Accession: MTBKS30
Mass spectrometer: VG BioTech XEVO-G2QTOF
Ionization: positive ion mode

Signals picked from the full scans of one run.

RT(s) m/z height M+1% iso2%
325 723.347 4.9e2 - -
325 608.155 5.8e2 - -
325 691.220 1.1e3 - -
325 547.211 1.1e3 - -
325 495.196 6.3e2 - -
325 594.165 4.7e2 - -
325 679.256 6.2e2 - -
325 504.208 4.2e2 - -
325 583.222 4.4e2 - -
325 549.200 4.7e2 - -
325 763.129 4.4e2 - -
326 503.211 1.3e3 - -
326 548.209 4.7e2 - -
326 679.261 6.7e2 - -
326 525.178 4.4e2 - -
326 169.084 4.7e2 - -
326 491.167 5.3e2 - -
326 1133.307 5.1e2 - -
326 583.213 6.2e2 - -
326 1071.357 5.0e2 59 -
326 481.223 4.8e2 39 -
326 155.107 4.4e2 - -
326 1154.358 1.1e3 - -
326 1134.331 5.3e2 74 34
326 591.167 4.2e2 - -
326 763.141 4.6e2 - -
326 499.197 1.4e3 - -
327 481.214 5.4e2 - -
327 569.226 8.6e2 - -
327 169.088 4.2e2 - -
327 1290.322 8.6e2 - -
327 1252.327 8.6e2 - -
327 583.216 4.6e2 - -
327 512.194 5.7e2 - -
327 1035.348 5.5e2 55 -
327 1155.362 5.0e2 - -
327 481.223 5.3e2 - -
327 263.167 4.7e2 - -
328 628.154 5.8e2 - -
328 295.101 4.3e2 - -
328 1072.370 1.1e3 - -
328 494.286 4.9e2 - -
328 1133.327 8.8e2 59 -
328 765.133 4.7e2 - -
328 1154.347 1.4e3 - -
328 1035.370 7.0e2 17 -
328 1072.407 6.4e2 - -
328 500.202 5.0e2 - -
328 1073.389 4.6e2 - -
328 137.133 9.5e2 15 -
328 1055.381 5.6e2 44 -
328 1155.341 6.2e2 - -
329 1071.365 1.3e3 - -
329 569.226 6.0e2 - -
329 494.294 4.5e2 - -
329 1072.389 9.8e2 - -
329 1133.347 5.4e2 - -
329 586.227 9.6e2 - -
329 668.191 6.1e2 - -
329 1290.340 8.2e2 - -
329 493.178 5.4e2 - -
329 512.211 6.8e2 - -
329 493.189 5.7e2 - -
330 530.200 7.6e2 - -
330 512.194 7.5e2 - -
330 249.186 6.0e2 - -
330 513.212 6.6e2 - -
330 1251.339 1.2e3 44 -
330 608.153 1.0e3 - -
330 763.135 6.4e2 - -
330 481.191 5.7e2 - -
330 1154.338 9.7e2 - -
330 1072.389 7.1e2 - -
330 499.212 6.9e2 - -
330 1252.291 4.8e2 - -
330 586.218 6.7e2 - -
330 569.220 5.8e2 - -
330 628.168 5.8e2 - -
330 499.190 1.1e3 - -
330 723.361 5.3e2 - -
330 567.208 4.4e2 - -
331 249.184 7.9e2 - -
331 579.180 5.0e2 - -
331 527.135 5.0e2 - -
331 668.189 4.8e2 - -
331 1133.340 5.8e2 - -
331 1290.338 6.9e2 74 -
331 1171.375 5.7e2 - -
331 569.228 4.5e2 - -
331 1054.395 9.6e2 - -
331 1054.347 4.5e2 - -
331 163.041 4.2e2 - -
331 1290.322 8.3e2 - -
331 495.202 6.0e2 - -
331 1172.345 5.1e2 - -
331 1134.342 4.8e2 40 -
332 1252.313 5.7e2 - -
332 512.207 5.2e2 - -
332 763.120 5.5e2 - -
332 569.229 4.6e2 - -
332 209.152 4.2e2 - -
332 586.230 6.7e2 - -
332 1035.363 4.5e2 - -
332 163.040 5.1e2 - -
332 621.200 4.9e2 - -
332 628.166 6.6e2 - -
332 530.205 4.9e2 - -
332 566.205 6.5e2 - -
332 481.223 1.2e3 - -
332 630.275 5.9e2 - -
333 723.358 6.6e2 - -
333 1171.352 5.3e2 - -
333 511.189 9.1e2 - -
333 763.139 7.1e2 - -
333 627.176 1.3e3 - -
333 1250.341 1.1e3 - -
334 491.174 4.2e2 40 -
334 674.232 4.9e2 - -
334 1250.300 1.1e3 - -
334 1249.290 8.8e2 - -
334 667.199 7.2e2 - -
334 491.168 6.3e2 - -
334 627.148 8.9e2 - -
335 499.206 5.3e2 42 -
335 763.125 6.0e2 34 -
335 511.203 5.9e2 - -
335 568.219 4.7e2 - -
335 566.217 4.3e2 - -
335 723.365 9.9e2 - -
335 1151.319 9.5e2 - -
335 723.355 1.1e3 - -
335 546.210 1.2e3 - -
335 361.092 4.2e2 - -
336 724.354 5.3e2 - -
336 583.220 4.9e2 - -
336 674.233 1.3e3 - -
336 607.136 5.3e2 - -
336 547.207 6.9e2 - -
336 529.212 9.7e2 - -
336 763.122 4.7e2 - -
336 547.201 4.5e2 - -
337 627.171 5.7e2 - -
337 465.187 6.1e2 - -
337 492.176 4.4e2 - -
337 465.194 7.9e2 33 14
337 169.086 6.9e2 - -
338 181.123 5.8e2 - -
338 607.148 5.4e2 - -
338 579.188 1.0e3 35 16
338 676.207 4.5e2 - -
338 565.211 7.1e2 - -
338 723.357 4.9e2 - -
338 676.227 1.1e3 - -
339 1289.855 5.3e2 - -
339 1289.153 5.1e2 - -
339 1290.826 4.4e2 - -
339 589.275 4.6e2 - -
339 130.966 4.3e2 - -
339 589.256 5.5e2 - -
339 511.197 6.1e2 - -
340 111.020 1.3e3 - -
340 967.628 4.5e2 90 -
340 1289.493 9.8e2 91 -
340 1290.513 6.8e2 - -
340 158.003 5.4e2 - -
340 1289.825 1.1e3 - -
340 967.884 4.3e2 - -
340 625.150 6.8e2 - -
340 625.172 5.0e2 - -
341 492.187 4.6e2 - -
341 637.317 4.6e2 - -
341 621.172 4.3e2 - -
341 618.301 4.5e2 - -
341 637.330 1.3e3 - -
341 566.152 7.8e2 - -
341 620.294 5.0e2 - -
342 481.185 9.8e2 - -
342 465.190 6.5e2 - -
342 637.306 5.5e2 - -
342 334.086 4.4e2 - -
342 147.078 4.3e2 - -
342 312.572 8.6e2 - -
342 311.571 6.3e2 - -
342 674.215 4.3e2 - -
342 333.585 4.2e2 - -
342 595.179 5.4e2 - -
342 512.198 1.3e3 - -
342 638.324 1.0e3 - -
342 447.181 6.1e2 - -
342 588.267 4.7e2 - -
342 572.250 7.4e2 - -
342 455.279 5.6e2 - -
342 279.646 4.4e2 - -
343 618.311 7.9e2 - -
343 1053.367 5.7e2 61 46
343 512.192 1.3e3 - -
343 646.268 9.3e2 - -
343 723.360 5.7e2 - -
343 333.084 8.6e2 - -
343 618.298 6.3e2 52 -
